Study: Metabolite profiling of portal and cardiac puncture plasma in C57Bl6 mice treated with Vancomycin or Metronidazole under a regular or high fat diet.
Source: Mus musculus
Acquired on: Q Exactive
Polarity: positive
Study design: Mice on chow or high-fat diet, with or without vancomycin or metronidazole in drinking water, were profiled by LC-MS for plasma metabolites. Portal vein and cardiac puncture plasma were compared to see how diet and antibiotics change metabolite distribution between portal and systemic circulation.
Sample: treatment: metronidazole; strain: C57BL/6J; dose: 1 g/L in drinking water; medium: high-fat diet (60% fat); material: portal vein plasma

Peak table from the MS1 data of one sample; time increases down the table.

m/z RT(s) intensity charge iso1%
395.045 121 1.9e5 - -
495.060 121 1.8e5 - -
707.069 121 1.7e5 - -
389.053 121 1.6e5 - -
711.064 121 1.1e6 1 12
499.054 121 6.7e5 - -
709.067 121 6.1e5 1 12
497.057 121 4.9e5 - -
391.051 121 3.1e5 - -
283.048 121 2.9e5 - -
503.048 121 2.6e5 - -
179.040 121 3.9e5 - -
450.045 121 2.4e5 - -
320.241 121 1.6e5 - -
342.042 121 4.3e5 - -
143.154 122 2.1e5 - -
232.153 122 1.2e6 1 12
102.127 122 8.0e5 1 7
460.266 122 2.1e5 1 39
171.185 122 2.9e5 - -
85.039 122 2.2e5 - -
139.122 122 2.1e5 - -
130.060 123 4.1e5 - -
167.153 123 2.3e5 - -
202.070 126 1.8e5 - -
369.349 126 1.0e6 - -
74.096 127 1.8e6 - -
240.179 127 1.9e5 - -
206.080 129 2.1e5 1 13
250.986 133 3.8e5 - -
189.075 134 2.2e5 - -
350.215 134 1.6e5 1 22
333.188 135 5.6e5 1 15
144.981 135 9.7e5 - -
146.980 135 5.3e5 - -
206.101 136 1.8e5 - -
417.182 136 1.7e5 - -
371.121 137 3.4e5 - -
300.178 137 2.9e5 1 18
254.173 137 1.6e5 - -
224.127 137 1.6e5 - -
372.125 137 1.4e6 1 15
389.151 137 1.9e5 - -
253.118 137 4.1e5 - -
336.235 137 2.6e5 1 14
313.160 137 2.6e5 - -
252.158 137 2.5e5 - -
214.114 137 2.3e5 - -
227.087 137 1.7e5 - -
255.157 138 9.2e5 1 16
291.178 138 7.7e5 1 14
248.147 138 4.2e5 - -
380.334 138 2.8e5 - -
391.147 138 2.1e5 - -
151.075 138 1.8e6 1 9
205.106 138 6.7e5 1 11
315.131 138 5.1e5 1 21
195.101 138 3.0e5 - -
177.090 138 2.7e5 - -
256.225 138 8.7e5 1 14
261.131 138 3.8e5 - -
172.169 138 2.4e5 - -
150.091 138 2.3e5 - -
211.132 138 2.3e5 - -
352.303 138 2.3e5 1 27
373.138 138 1.8e5 - -
344.094 138 1.7e5 - -
375.152 138 1.6e5 - -
173.116 138 1.7e6 1 10
193.158 138 1.4e6 1 11
155.106 138 1.2e6 1 11
137.095 138 4.5e5 - -
241.142 138 4.2e5 - -
190.143 138 3.3e5 - -
258.205 138 3.1e5 - -
386.140 138 2.8e5 - -
167.106 138 2.4e5 - -
540.231 138 2.3e5 1 38
240.194 138 1.9e5 - -
152.070 138 1.9e5 - -
272.220 138 1.8e5 - -
278.158 138 1.8e5 - -
386.225 138 1.6e5 - -
211.168 139 1.8e6 1 14
273.252 139 1.4e6 1 14
175.147 139 7.4e5 1 12
179.142 139 5.6e5 - -
250.176 139 3.5e5 - -
300.287 139 3.2e5 - -
95.085 139 3.0e5 - -
328.318 139 2.8e5 - -
326.303 139 2.3e5 1 29
109.101 139 2.2e5 - -
559.170 139 2.1e5 - -
154.085 139 1.9e5 - -
345.142 139 1.8e5 - -
185.030 139 1.6e5 - -
254.210 139 1.6e5 - -
224.184 139 7.5e5 - -
197.153 139 6.4e5 1 13
131.106 139 4.8e5 - -
87.080 139 4.5e5 - -
217.161 139 4.5e5 - -
394.223 139 4.0e5 1 20
166.085 139 3.7e5 - -
377.168 139 3.7e5 1 29
105.090 139 3.5e5 - -
452.392 139 3.4e5 1 28
161.132 139 2.4e5 - -
447.308 139 2.0e5 1 37
466.407 139 1.9e5 - -
116.106 139 1.6e5 - -
224.090 139 1.5e5 - -
153.090 139 1.1e6 1 12
246.058 139 8.6e5 1 20
259.236 139 4.1e5 - -
346.146 139 2.7e5 - -
191.127 139 2.3e5 - -
287.084 139 1.6e5 - -
615.428 140 2.6e6 1 36
200.164 140 3.9e5 1 13
243.205 140 3.5e5 1 16
438.376 140 3.4e5 1 30
289.246 140 3.0e5 - -
73.064 140 2.5e5 - -
319.126 140 2.2e5 - -
189.062 140 2.0e5 - -
252.215 140 1.9e5 - -
378.199 140 1.8e5 - -
182.019 140 1.7e5 - -
218.153 140 1.6e5 - -
212.163 140 5.7e5 1 16
232.068 140 4.6e5 - -
253.053 140 4.6e5 - -
159.101 140 4.0e5 - -
370.059 140 3.7e5 1 15
263.147 140 2.5e5 - -
377.131 140 2.0e5 - -
343.185 140 1.9e5 - -
230.174 140 6.2e5 1 14
424.360 140 3.6e5 - -
145.060 140 1.7e5 - -
223.987 141 3.7e5 - -
139.075 141 7.0e5 1 8
249.031 141 4.3e5 1 16
244.225 141 3.7e5 - -
186.148 141 2.6e5 - -
210.111 141 2.3e5 - -
276.128 141 2.1e5 - -
171.050 141 1.6e5 - -
274.076 141 2.0e6 1 8
342.064 141 7.2e5 1 17
217.055 141 6.3e5 - -
203.076 141 4.2e5 - -
219.173 141 1.6e5 - -
424.303 142 1.4e6 - -
216.158 142 6.6e5 - -
191.106 142 3.9e5 1 13
128.045 142 3.6e5 - -
198.148 142 3.4e5 1 18
396.329 142 2.2e5 - -
242.210 142 7.6e5 1 15
353.245 142 3.6e5 - -
371.255 142 1.7e5 1 31
389.266 142 4.0e5 1 26
425.306 142 3.4e5 - -
286.210 143 2.3e5 - -
361.137 143 1.4e6 1 20
174.050 143 5.9e5 - -
407.276 143 5.3e5 1 25
173.070 143 4.2e5 1 11
302.230 143 3.8e5 - -
149.026 143 5.2e5 - -
172.132 143 3.0e5 - -
196.169 144 2.4e5 - -
171.148 145 1.2e6 1 11
212.091 145 2.1e5 - -
288.215 145 5.4e5 - -
219.021 145 1.1e6 1 11
169.060 146 2.7e5 - -
202.143 146 3.9e5 - -
184.132 146 3.0e5 - -
190.085 146 2.2e5 - -
374.274 147 2.1e5 - -
137.070 147 3.0e5 - -
355.260 147 2.6e5 - -
426.318 147 1.5e6 - -
683.128 148 1.6e5 - -
86.096 148 4.5e5 - -
391.281 149 1.1e6 1 25
373.271 149 8.7e5 - -
427.322 149 4.1e5 - -
682.121 149 2.3e5 - -
173.164 149 2.0e5 - -
200.091 149 1.6e5 - -
156.101 149 9.4e5 - -
189.069 149 7.4e5 1 14
269.184 149 3.0e5 - -
258.095 149 2.7e5 - -
256.189 149 1.6e5 - -
216.194 149 1.6e6 1 13
181.052 149 1.8e5 - -
274.199 150 6.2e5 1 16
132.101 150 2.2e6 - -
172.071 150 1.7e6 - -
258.058 150 1.5e6 - -
170.117 150 6.9e5 1 11
332.252 150 5.5e5 - -
235.168 150 3.7e5 - -
188.127 150 3.3e5 1 13
174.086 150 1.7e5 - -
128.106 151 2.6e5 - -
370.352 151 2.3e5 - -
272.184 151 3.3e5 - -
123.055 151 1.7e5 - -
259.061 152 1.7e5 - -
461.855 152 1.6e5 - -
363.214 154 1.1e6 1 23
144.981 154 5.8e5 - -
146.980 154 3.1e5 - -
242.173 155 2.3e5 - -
260.184 155 1.7e5 1 15
177.090 156 8.0e5 - -
247.053 156 7.2e5 - -
171.075 156 2.2e5 - -
288.079 157 1.8e5 - -
128.045 157 4.4e5 - -
151.005 159 6.9e5 - -
349.235 159 4.1e5 - -
295.046 159 1.7e5 - -
173.068 159 2.3e5 - -
179.127 159 3.0e5 - -
444.054 160 3.1e5 - -
193.142 160 8.4e5 - -
338.048 160 5.3e5 - -
223.025 160 5.1e5 - -
715.058 160 4.3e5 - -
177.042 160 1.8e5 - -
244.062 160 1.7e5 - -
713.061 160 5.4e5 - -
228.158 160 2.4e5 - -
117.090 160 1.9e5 - -
179.040 160 1.6e5 - -
200.127 161 3.3e5 1 13
135.101 162 3.7e5 - -
194.080 163 1.2e6 1 11
219.075 165 3.9e5 1 12
186.111 165 2.6e5 1 11
259.187 165 3.4e5 - -
234.086 165 2.0e5 - -
161.080 167 2.9e5 - -
174.112 167 6.2e5 - -
263.104 168 3.8e5 1 13
130.064 168 1.9e5 - -
74.060 168 4.4e5 - -
229.096 168 3.0e5 - -
144.981 168 2.5e5 - -
146.979 168 1.9e5 - -
294.139 168 1.7e5 - -
237.168 169 1.8e5 - -
243.096 170 5.3e5 - -
233.091 170 5.3e5 - -
292.163 170 3.9e5 - -
181.052 170 3.5e5 - -
217.055 171 7.9e5 - -
201.101 171 3.4e5 - -
205.096 171 2.6e5 - -
166.052 171 1.7e5 - -
174.050 171 6.2e5 - -
165.111 171 3.0e5 - -
700.566 172 2.9e5 - -
499.054 172 2.4e5 - -
448.048 172 2.3e5 - -
214.084 172 1.6e5 - -
340.045 173 4.0e5 - -
709.066 173 2.6e5 - -
386.197 173 2.1e5 - -
497.057 173 1.8e5 - -
336.051 175 2.7e5 - -
172.096 175 1.9e5 - -
137.070 176 4.1e5 1 11
337.173 176 2.3e5 - -
221.120 177 6.9e5 - -
501.051 177 1.9e5 - -
74.096 179 9.2e5 - -
81.033 179 3.3e5 1 7
711.064 179 4.7e5 - -
117.054 179 5.8e5 1 7
179.127 180 3.8e5 - -
342.042 180 2.0e5 - -
99.043 180 3.4e5 - -
144.981 182 3.4e5 - -
146.980 182 2.1e5 - -
97.039 184 2.8e5 - -
160.132 184 1.7e5 - -
91.021 184 1.6e5 - -
74.096 186 8.0e5 - -
285.045 187 1.9e5 - -
76.272 187 3.5e5 - -
203.076 187 3.0e5 1 8
717.055 187 2.6e5 - -
111.055 187 2.0e6 - -
245.075 187 1.7e6 1 10
208.096 187 4.9e5 - -
76.271 187 2.4e5 - -
166.085 187 1.7e5 1 13
446.051 187 3.3e5 - -
355.260 187 3.2e5 - -
348.125 187 2.5e5 - -
347.121 190 1.3e6 - -
269.184 190 1.2e6 1 15
212.163 190 7.9e5 - -
128.045 190 2.3e5 - -
286.210 190 2.3e6 1 14
426.318 190 2.0e6 1 28
251.101 190 1.6e6 1 14
131.117 190 6.0e5 - -
373.271 190 5.0e5 - -
161.099 190 1.7e5 - -
100.075 190 1.3e6 - -
76.272 191 3.9e5 - -
144.065 191 2.6e5 - -
86.096 191 4.9e5 - -
160.096 192 2.2e6 - -
360.181 192 1.7e5 - -
76.272 192 4.2e5 - -
668.453 192 3.0e5 - -
194.047 192 2.4e5 - -
224.090 193 5.5e5 - -
144.981 194 5.2e5 - -
76.271 194 2.9e5 - -
146.979 194 2.6e5 - -
142.085 194 2.2e5 - -
160.096 194 2.4e6 - -
331.268 194 3.0e5 - -
74.096 194 8.7e5 - -
223.153 195 5.5e5 1 14
708.445 195 2.9e5 - -
291.168 195 1.6e6 1 18
689.472 195 2.0e5 - -
146.080 196 3.8e5 1 8
76.272 196 4.0e5 - -
76.271 196 2.9e5 - -
214.084 197 1.6e5 - -
76.272 197 4.0e5 - -
124.086 197 1.8e6 - -
731.521 197 4.3e5 1 45
124.086 198 2.6e6 - -
74.350 199 2.0e5 - -
697.205 199 4.4e5 - -
144.981 201 2.9e5 - -
74.351 201 3.1e5 - -
615.180 201 2.5e5 - -
686.171 201 4.2e5 - -
632.166 202 1.9e6 1 45
618.178 202 7.9e5 - -
667.179 202 5.5e5 1 32
654.147 202 4.1e5 1 35
74.351 202 3.3e5 - -
657.198 202 3.2e5 1 49
665.164 202 1.8e5 - -
684.138 202 4.2e5 1 36
700.132 202 3.8e5 1 40
685.168 203 1.1e6 - -
670.140 203 4.5e5 1 33
619.158 203 1.9e5 - -
668.143 203 1.8e6 - -
652.149 203 1.5e6 1 34
614.176 203 6.1e5 - -
654.127 203 2.8e5 1 54
611.245 203 2.4e5 - -
648.161 203 1.6e5 - -
682.120 203 1.7e5 - -
631.157 204 4.2e5 - -
687.166 204 4.0e5 - -
790.208 204 1.7e5 1 41
674.129 204 2.3e5 - -
116.045 204 5.4e5 - -
774.214 204 4.4e5 1 47
651.138 205 2.4e5 - -
667.135 205 1.6e6 - -
199.143 205 8.0e5 - -
165.111 205 4.6e5 - -
114.091 205 3.1e5 1 11
698.208 205 1.9e5 - -
74.060 206 2.4e5 - -
669.131 207 3.4e5 - -
131.533 207 1.9e5 - -
702.103 207 2.1e5 - -
666.126 207 4.0e5 - -
686.108 208 1.6e5 - -
703.134 208 5.2e5 1 47
299.977 209 1.8e5 - -
650.132 210 4.0e5 - -
701.095 210 1.8e5 - -
208.063 210 6.0e5 - -
146.980 211 2.1e5 - -
231.071 213 7.4e5 - -
132.065 213 4.2e5 - -
211.188 214 9.7e5 - -
